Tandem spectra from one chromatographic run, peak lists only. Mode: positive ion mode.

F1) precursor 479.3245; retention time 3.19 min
479.3231 100
443.3461 4
443.2252 1
441.2099 1
421.1689 1
419.2107 3
419.1709 2
383.2376 1
378.1836 2
323.2243 3
323.2079 1
309.2129 2
149.0252 1
89.1157 12
88.1133 44
88.0754 1
59.0634 27

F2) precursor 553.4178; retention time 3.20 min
551.6422 5
536.4311 5
535.4535 5
535.3929 61
517.4578 11
185.0759 24
184.0728 100
124.9994 5
105.1101 5
104.1082 18

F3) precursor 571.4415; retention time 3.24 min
554.4872 41
554.3706 14
553.4354 8
553.4077 12
536.5020 8
536.4722 60
527.2220 58
518.4658 96
517.4547 9
511.2196 12
508.4170 10
500.4536 56
490.4897 8
490.4680 8
490.4565 15
445.2254 26
429.9669 10
413.2705 100
321.2477 11
299.2077 13
293.2136 19
281.2496 23

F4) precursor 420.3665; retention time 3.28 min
420.3639 100
403.3407 37
403.2377 18
403.1475 5
402.1631 6
385.3328 77
378.1975 8
343.0516 6
338.2014 17
337.2261 12
337.1911 7
336.2078 6
325.0407 25
319.1442 7
313.0045 20
297.0130 9
281.0129 7
252.1427 6
177.1100 11
149.0220 5
89.0609 11
88.1140 5

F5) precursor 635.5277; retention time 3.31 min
635.5310 100
599.3724 10
575.3937 10
572.4023 10
355.2260 10
355.2103 17
220.1786 3
59.0654 15

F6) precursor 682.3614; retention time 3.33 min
682.3640 100
665.3434 2
637.3388 28
581.2794 5
531.2759 1
525.2111 1
353.1866 2
165.0325 1
119.0852 1
59.0615 1

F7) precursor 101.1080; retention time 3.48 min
101.1095 100
84.0887 10
60.0517 4
59.0627 41
56.0648 5
56.0581 3
55.0623 1
55.0550 3

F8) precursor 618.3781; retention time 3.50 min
618.3779 100
531.2714 3
414.2605 3
413.2607 2
413.2442 1
350.1320 1
228.1917 1
88.1129 21

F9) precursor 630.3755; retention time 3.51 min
630.3752 100
613.4695 1
613.3786 2
612.3915 2
612.3688 1
598.4553 2
570.3910 4
570.1909 2
569.3982 2
531.2757 29
508.1431 3
411.1818 3
397.2060 2
373.1027 3
357.0706 1
350.1545 1
240.1694 1
240.1352 2
235.1444 1
184.0732 2
119.0841 4
100.1140 7

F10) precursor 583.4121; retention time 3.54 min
583.4102 100
566.2493 87
565.4158 32
565.3768 3
548.4144 3
547.4587 3
538.3804 2
529.4966 2
510.1825 3
509.1892 3
473.3333 5
443.2893 5
429.3187 3
413.2605 6
365.2409 3
321.2089 3
308.1070 2
249.1676 2
219.1789 7
219.1408 2
199.1484 2
133.1013 3

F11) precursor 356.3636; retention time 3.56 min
356.3601 100
339.3289 97
339.2779 12
339.2116 16
321.3110 23
298.3098 67
297.1476 15
283.1670 4
249.1902 20
227.1338 44
168.0919 3
161.0973 3
149.1356 3
133.0957 5
121.0673 5
102.1312 7
88.1130 15
65.0441 7
59.0627 50

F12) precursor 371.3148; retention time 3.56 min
371.3193 100
354.2078 6
312.1928 18
288.0820 23
224.1360 20
129.0625 19
129.0489 4
111.0457 7
88.1101 76
74.0951 11
59.0703 8
59.0627 45
57.0751 3

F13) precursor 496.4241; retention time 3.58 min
496.4271 100
479.4018 14
478.3347 14
461.4032 14
461.3822 11
443.3920 17
433.4227 2
433.4074 3
414.2682 94
413.2631 15
331.3012 4
301.1462 2
297.1549 2
283.1721 31
184.0716 34
151.1114 5
133.0822 6
104.1087 8
89.0655 2
88.1169 4
86.0979 2
85.0275 8

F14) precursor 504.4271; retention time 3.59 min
504.4265 56
469.3517 14
446.3776 49
428.3656 100
421.2585 5
421.2399 3
391.2834 5
384.2777 2
337.2155 3
336.2391 2
327.2873 4
323.2329 2
313.2699 2
205.1268 2
165.0934 11
164.0828 5
149.0275 5
133.0666 5
119.0840 2
114.0940 3
88.1148 4
59.0612 2

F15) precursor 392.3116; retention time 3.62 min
280.1618 7
279.1581 3
262.1509 2
261.1462 1
168.0373 7
167.0334 12
150.0269 51
149.0233 100
121.0289 2
114.1370 2
113.1331 2
72.0907 1
71.0876 3
57.0730 2

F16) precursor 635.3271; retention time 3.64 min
635.3232 100
633.3177 1
617.3911 1
579.2589 22
523.1978 16
467.1346 7
417.1518 1
361.0983 2
353.1845 1
335.1843 1
335.1747 1
305.0471 1
297.1176 1
279.1138 2
271.2010 2
241.1908 1
241.0571 1
223.0500 1
219.1746 5
203.1467 1
163.1129 3

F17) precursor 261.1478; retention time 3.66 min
244.1924 15
201.1183 9
201.0283 37
160.0389 12
159.9997 24
159.0349 46
158.9927 43
141.0497 19
141.0036 34
140.0074 8
139.9973 8
99.9857 5
99.9768 6
98.9777 100
88.1166 9
84.0803 9
54.9875 7

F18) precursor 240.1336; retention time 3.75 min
240.1352 100
223.1145 7
198.1251 8
198.0953 6
195.1214 5
181.1378 2
180.9787 9
164.0833 3
157.0957 3
156.0794 2
155.1185 2
153.0996 2
149.0204 3
139.0919 2
139.0546 2
138.9717 2
127.0866 47
114.0337 2
102.0892 3
89.0588 3
85.0410 33
84.0826 4

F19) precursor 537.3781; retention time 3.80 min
520.4708 6
520.4353 6
520.2353 13
520.1327 8
520.1230 3
519.4183 6
519.3761 13
416.0326 6
403.3065 100
385.2942 88
367.2437 4
282.0509 6
281.0532 13
239.2361 14
147.0591 3
135.0785 6
129.0561 5
119.0827 6
111.0439 8
109.0965 4
88.1168 6
59.0619 8

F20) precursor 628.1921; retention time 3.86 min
628.1921 71
626.1843 1
611.1659 6
593.1579 8
577.1166 2
445.1193 28
429.0893 16
389.1126 2
371.1017 100
355.0702 96
341.0191 21
324.9881 2
297.0833 7
281.0512 21
266.9997 22
250.9701 1
241.0766 3
223.0642 26
207.0322 8
191.0043 1
147.0667 1
73.0487 2

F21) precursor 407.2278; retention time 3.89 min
389.3419 5
365.2048 6
365.1441 6
362.9754 7
324.1989 6
324.1412 11
306.1490 6
295.1250 4
295.1024 33
286.9158 9
265.1222 4
259.0739 5
222.8869 6
182.9774 95
164.9665 73
155.0082 5
136.9729 100
108.9745 5
106.9652 6
84.0811 5
78.9673 4
71.0883 6

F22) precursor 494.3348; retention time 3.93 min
494.3320 100
477.3067 11
459.3633 17
421.2411 9
409.3261 7
407.2086 3
393.2827 3
365.1903 9
364.1781 3
340.3494 9
322.3463 6
217.1287 3
127.0908 2
104.0747 12
103.1299 18
102.1292 51
88.1134 84
88.0773 2

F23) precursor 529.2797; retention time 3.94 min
529.2851 100
473.2893 1
473.2256 37
417.2366 1
417.1608 6
335.1751 5
304.9149 1
297.1218 1
279.1179 5
271.2126 3
241.1913 2
241.0631 1
223.0521 8
215.1447 3
211.0535 2
205.0370 1
195.1152 1
174.1597 1
159.0823 2
147.1182 1
139.1198 2
59.0617 1

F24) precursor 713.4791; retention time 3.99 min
713.4885 100
696.4603 2
696.4238 1
695.3945 1
677.3672 2
655.4316 1
654.4496 3
654.4288 1
653.4223 1
653.3871 2
653.3556 1
628.4406 1
619.4008 2
593.3836 2
584.3350 3
530.4554 2
528.2697 29
472.2088 13
416.1450 3
413.2583 2
219.1741 20
163.1109 9

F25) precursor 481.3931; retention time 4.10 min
421.3582 10
421.1931 3
421.0424 10
413.2681 77
394.3080 6
355.3242 3
301.1522 8
266.1923 10
257.0104 15
153.0522 4
90.1239 25
89.1188 36
88.1140 100

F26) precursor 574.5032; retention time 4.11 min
557.4724 100
539.4667 36
521.4546 15
465.4265 40
437.4357 91
419.4224 43
401.4139 10
353.3417 3
311.3011 3
297.2791 5
283.2632 3
279.2730 2
269.2477 4
255.2321 3
241.2172 3
227.2030 3
223.2020 2
213.1822 2
199.1698 2
177.1658 3
149.1342 3
135.1192 2

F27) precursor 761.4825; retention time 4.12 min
761.4863 100
744.4581 6
744.4301 3
743.5289 1
717.3657 1
701.4606 2
701.4106 1
701.3940 3
701.3677 2
688.4037 1
632.3271 1
623.2589 1
220.1727 1
219.1746 60
203.1387 2
184.0732 3
179.1093 3
143.1581 1

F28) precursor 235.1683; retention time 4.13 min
235.1714 100
218.1136 9
218.1071 6
179.1112 20
174.0851 2
173.0791 2
157.0166 5
151.0671 1
150.1327 4
123.0461 5
57.0753 13

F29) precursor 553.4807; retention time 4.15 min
553.4827 29
535.4645 22
518.4613 11
518.4393 4
517.4635 52
512.1964 6
499.4359 6
493.3809 4
493.3097 7
493.2116 7
489.4919 11
489.4635 28
433.2603 100
386.2715 10
385.2874 3
321.0916 3
273.2453 7
273.2290 3
219.2133 4
204.1109 4
203.0979 4
163.1216 9

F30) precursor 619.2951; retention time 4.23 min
619.2944 100
589.2826 15
563.2335 5
533.2214 3
507.1656 1
473.2816 1
417.2225 1
361.1589 2
339.2474 1
117.0105 2

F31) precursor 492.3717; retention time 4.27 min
475.2958 12
419.2343 6
391.2828 1
363.1685 7
307.1119 3
251.0451 3
149.0214 1
102.1283 100
101.1082 4
100.1145 1
88.1131 5
60.0837 3

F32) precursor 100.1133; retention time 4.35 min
100.1135 100
83.0867 71
59.0627 2
58.0687 7
55.0574 90
53.0406 3

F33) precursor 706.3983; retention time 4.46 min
689.4460 7
646.3137 58
646.2869 22
644.2974 39
621.4150 82
540.2140 12
413.2664 31
373.0917 5
369.1953 5
360.3362 19
225.0718 11
185.0738 3
184.0727 58
102.1293 43
101.1134 5
88.1151 100

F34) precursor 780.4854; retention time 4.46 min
780.4870 100
762.4921 5
745.4913 2
721.4771 6
721.4318 2
718.4645 9
695.5094 76
682.5588 2
639.4957 1
636.4285 17
636.3981 2
621.4905 2
617.3748 1
615.4006 4
614.3757 1
597.5021 2
597.4715 1
512.4421 11
442.9000 1
441.2871 1
184.0722 3

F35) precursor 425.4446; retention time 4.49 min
425.4411 21
408.3454 2
408.3260 1
390.2782 2
365.1956 2
296.2089 1
263.1656 1
240.1459 2
239.1471 4
133.0964 1
101.1086 2
89.0596 1
88.1133 100
88.0765 4
59.0596 3

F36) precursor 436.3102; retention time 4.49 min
419.3134 11
419.2097 1
419.1649 61
418.3965 2
391.2841 100
376.2869 4
363.1107 1
353.2001 1
309.2393 2
307.0307 1
279.1571 13
261.1547 6
252.1332 1
231.0043 1
167.0340 17
149.0229 93
148.9665 1
121.0286 2
113.1338 5
71.0860 3
57.0728 2

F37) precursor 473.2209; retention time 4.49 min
473.2212 45
417.1586 100
387.1455 1
361.0964 13
305.0338 6
229.0018 5
225.0673 1
215.0827 1
210.9912 3
165.0307 5
159.0213 2
147.1171 4
147.0201 13
129.0103 1
117.0098 2

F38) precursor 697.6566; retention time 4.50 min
697.6661 10
638.4658 9
638.4394 30
637.4290 14
637.4117 3
637.3102 9
582.5344 22
525.1931 3
514.4534 52
360.3279 100
307.2292 8
184.0738 40
86.0981 3

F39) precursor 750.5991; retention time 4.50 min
750.5887 25
733.4953 5
646.2222 3
413.2671 100
411.9876 2
360.3152 2
285.2308 2
184.0749 2
129.1442 1
125.1066 1

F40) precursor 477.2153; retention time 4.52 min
477.2166 7
417.1589 100
361.0967 47
343.0852 2
335.1774 66
305.0337 19
297.1252 2
287.0228 1
281.1326 2
279.1146 35
271.2054 24
243.1744 5
241.0632 2
223.0519 20
215.1426 13
213.1638 5
205.0409 3
193.0412 3
159.0803 4
147.1170 3
147.0200 2
57.0730 2

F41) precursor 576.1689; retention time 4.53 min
576.1710 91
559.4692 52
541.4702 11
541.4310 3
535.1387 5
523.4554 8
520.1094 74
520.0871 19
497.1019 3
479.0783 100
463.0466 32
463.0159 2
433.3495 3
415.0958 3
401.1151 2
315.0589 5
315.0495 4
315.0042 2
299.0251 6
279.2259 2
145.0980 2
88.1138 10

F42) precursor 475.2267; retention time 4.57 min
475.2282 63
419.1649 100
418.1638 28
417.1585 23
363.1071 8
362.0944 5
361.0965 5
335.1825 11
306.0406 3
305.0360 5
279.1154 5
271.2094 2
229.0020 2
223.0529 3
215.1416 3
210.9925 2
165.0304 4
149.0291 3
148.1213 2
148.0243 4
147.1169 3
147.0215 8

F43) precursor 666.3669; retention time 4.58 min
666.3671 89
621.3104 100
565.2484 9
509.1852 12
453.1213 4
433.1542 2
335.1765 2
279.1138 2
271.2071 2
223.0518 2

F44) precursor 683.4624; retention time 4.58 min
624.4391 10
624.3302 1
623.3157 100
622.3129 20
621.3154 5
567.2551 13
566.2535 6
565.2405 1
511.1928 15
510.1890 12
509.1894 3
500.4482 8
455.1290 4
454.1301 2
453.1259 1
337.1863 1
336.1820 3
335.1742 1
280.1155 1
279.1173 2
272.2106 2
223.0552 2

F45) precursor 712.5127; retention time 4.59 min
712.5151 85
694.3593 100
652.3320 5
643.3098 2
643.2847 17
627.4269 5
621.3248 37
621.3058 48
609.3170 5
555.3887 2
509.1868 12
184.0681 6
92.0697 4
89.1167 19
88.1132 43

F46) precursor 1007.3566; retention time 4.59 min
1007.3599 100
951.3066 16
951.2780 4
951.2545 1
903.2801 2
895.2291 37
883.3125 2
644.3000 4
643.2937 2
621.3098 1
479.0766 3
387.4031 3

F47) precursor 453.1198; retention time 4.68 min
453.1233 100
397.0643 16
279.1159 4
241.0687 4
239.0471 2
223.0499 21
205.0396 5
187.0345 2
175.0259 1
159.0782 2
141.0741 1
57.0763 1

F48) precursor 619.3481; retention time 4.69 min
431.1441 75
337.1489 100

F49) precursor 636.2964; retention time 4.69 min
621.2985 43
619.3354 4
619.2851 100
509.1857 2
337.1566 22

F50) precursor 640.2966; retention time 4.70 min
623.3157 100
622.3138 5
621.3248 1
567.2548 24
566.2496 7
511.1923 23
510.1894 10
509.1853 2
455.1292 6
454.1263 4
453.1228 1
337.1841 3
336.1810 4
335.1776 2
281.1214 2
280.1181 3
279.1149 3
273.2135 1
272.2099 2
271.2058 1
224.0560 2
223.0519 3

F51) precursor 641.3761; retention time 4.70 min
624.3205 100
623.3156 3
568.2556 14
567.2554 5
512.1952 14
511.1914 10
510.1897 2
456.1311 3
455.1294 3
454.1275 1
338.1888 1
337.1841 2
336.1818 2
281.1201 1
280.1180 1
272.2093 1

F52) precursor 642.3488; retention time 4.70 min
642.3494 17
625.3195 100
624.3159 6
569.2602 12
568.2496 6
567.2482 2
513.1912 11
512.1963 10
511.1886 3
457.1317 2
456.1290 3
400.0688 1
338.1884 1
337.1789 2
335.1777 1
281.1239 1
280.1143 1
273.2130 1
224.0576 1

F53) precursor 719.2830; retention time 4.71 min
719.2769 100
717.2816 1
701.5580 6
659.2635 3
465.3486 3
463.3274 4
184.0743 58
99.0947 2

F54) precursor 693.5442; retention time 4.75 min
693.5433 100
675.5227 2
643.2808 1
633.4489 1
633.3801 2
633.2449 1
630.4479 2
623.2405 1
608.3553 1
596.2416 1
573.2806 1
414.2623 1
186.0778 3
185.0770 5
184.0734 23
88.1134 1
73.0783 1

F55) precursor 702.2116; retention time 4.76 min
702.2116 100
685.1832 3
667.1727 12
651.1385 2
644.2932 24
643.2887 4
519.1380 4
503.1038 2
463.1298 2
445.1185 36
429.0876 36
389.1103 2
371.1001 47
355.0701 52
341.0171 25
315.0933 3
297.0824 9
281.0512 13
266.9975 9
223.0635 11
207.0335 3
184.0731 57

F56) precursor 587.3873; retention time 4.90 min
587.3919 100
527.3285 1
413.2736 1
119.0824 3

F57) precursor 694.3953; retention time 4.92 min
694.3998 100
692.2021 2
677.5109 1
621.3151 3
579.5350 66
509.1783 1
253.2630 1
74.0968 7
59.0611 1

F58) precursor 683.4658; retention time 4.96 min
666.3663 10
638.5199 6
624.4989 9
624.4702 12
623.4495 23
623.4155 5
623.3204 100
623.2900 5
622.3145 21
621.3361 3
567.2444 14
566.2330 3
545.2818 10
545.2637 4
542.5070 6
511.1929 22
510.1949 18
500.4886 8
499.4892 11
455.1251 3
265.2697 4
59.0629 16

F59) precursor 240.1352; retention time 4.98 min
240.1356 100
212.1315 3
198.1705 7
198.1288 7
198.0910 25
195.1245 3
181.0906 3
180.9824 8
180.9748 10
171.0856 2
164.0763 3
149.0221 13
127.0853 40
105.0326 7
86.0609 4
85.0415 38
84.0789 1

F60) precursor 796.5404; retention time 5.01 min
796.5453 100
737.4834 1
737.4612 5
714.4890 1
698.5731 1
698.5333 11
697.5090 2
613.4899 1
525.2574 2
515.4532 1
497.2120 1
184.0721 12
143.1557 2

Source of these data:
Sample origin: Homo sapiens
Treatment: peak exercise
Material: plasma
Clinical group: scleroderma, low risk of PAH
Method: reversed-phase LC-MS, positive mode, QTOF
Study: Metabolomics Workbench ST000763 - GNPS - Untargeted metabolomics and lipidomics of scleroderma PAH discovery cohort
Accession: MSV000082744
